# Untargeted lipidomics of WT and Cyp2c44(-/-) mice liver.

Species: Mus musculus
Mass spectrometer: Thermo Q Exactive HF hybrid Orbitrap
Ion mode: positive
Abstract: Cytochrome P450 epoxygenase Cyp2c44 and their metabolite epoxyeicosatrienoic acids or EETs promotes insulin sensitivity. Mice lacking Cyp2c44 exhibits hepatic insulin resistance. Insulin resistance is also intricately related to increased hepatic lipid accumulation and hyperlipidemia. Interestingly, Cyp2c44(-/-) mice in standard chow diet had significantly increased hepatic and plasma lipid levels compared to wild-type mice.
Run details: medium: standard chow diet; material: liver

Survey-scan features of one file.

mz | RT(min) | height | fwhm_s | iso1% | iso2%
806.5332 | 7.09 | 4.5e6 | 4 | 46 | -
654.4585 | 7.09 | 3.8e6 | 20 | - | -
876.5361 | 7.09 | 3.7e6 | 4 | 41 | -
453.3181 | 7.09 | 3.5e6 | 5 | 26 | -
878.5488 | 7.09 | 3.1e6 | 14 | 56 | -
467.3342 | 7.09 | 2.8e6 | 6 | 29 | -
876.5953 | 7.09 | 2.6e6 | 7 | 43 | -
688.4577 | 7.09 | 2.3e6 | 5 | - | -
764.5234 | 7.09 | 2.3e6 | 8 | 46 | -
645.4711 | 7.09 | 2.2e6 | 5 | - | -
820.5094 | 7.09 | 2.0e6 | 4 | 43 | -
451.2817 | 7.09 | 2.0e6 | 3 | - | -
310.3103 | 7.09 | 2.0e6 | 2 | - | -
395.2767 | 7.09 | 2.0e6 | 4 | - | -
461.3237 | 7.09 | 1.9e6 | 5 | - | -
744.5192 | 7.09 | 1.8e6 | 4 | - | -
613.4458 | 7.09 | 1.8e6 | 5 | - | -
627.4615 | 7.09 | 1.7e6 | 5 | - | -
818.4957 | 7.09 | 1.7e6 | 4 | - | -
341.1572 | 7.09 | 1.6e6 | 5 | - | -
466.3348 | 7.09 | 1.5e6 | 4 | - | -
353.1570 | 7.09 | 1.5e6 | 5 | - | -
566.5143 | 7.09 | 1.4e6 | 9 | - | -
629.4414 | 7.09 | 1.4e6 | 4 | - | -
397.1834 | 7.09 | 1.4e6 | 5 | - | -
627.4261 | 7.09 | 1.4e6 | 3 | - | -
336.2896 | 7.09 | 1.3e6 | 4 | - | -
437.3254 | 7.09 | 1.2e6 | 4 | - | -
659.4161 | 7.09 | 1.2e6 | 5 | - | -
661.4298 | 7.09 | 1.2e6 | 5 | - | -
643.4563 | 7.09 | 1.2e6 | 7 | - | -
300.2897 | 7.09 | 1.2e6 | 6 | - | -
645.4346 | 7.09 | 1.2e6 | 5 | - | -
754.4669 | 7.09 | 1.2e6 | 12 | - | -
605.4784 | 7.09 | 1.0e6 | 7 | - | -
553.3686 | 7.09 | 9.7e5 | 3 | - | -
399.1989 | 7.09 | 9.5e5 | 3 | - | -
384.3946 | 7.09 | 9.3e5 | 9 | - | -
611.4307 | 7.09 | 9.3e5 | 6 | - | -
625.4870 | 7.09 | 9.1e5 | 16 | - | -
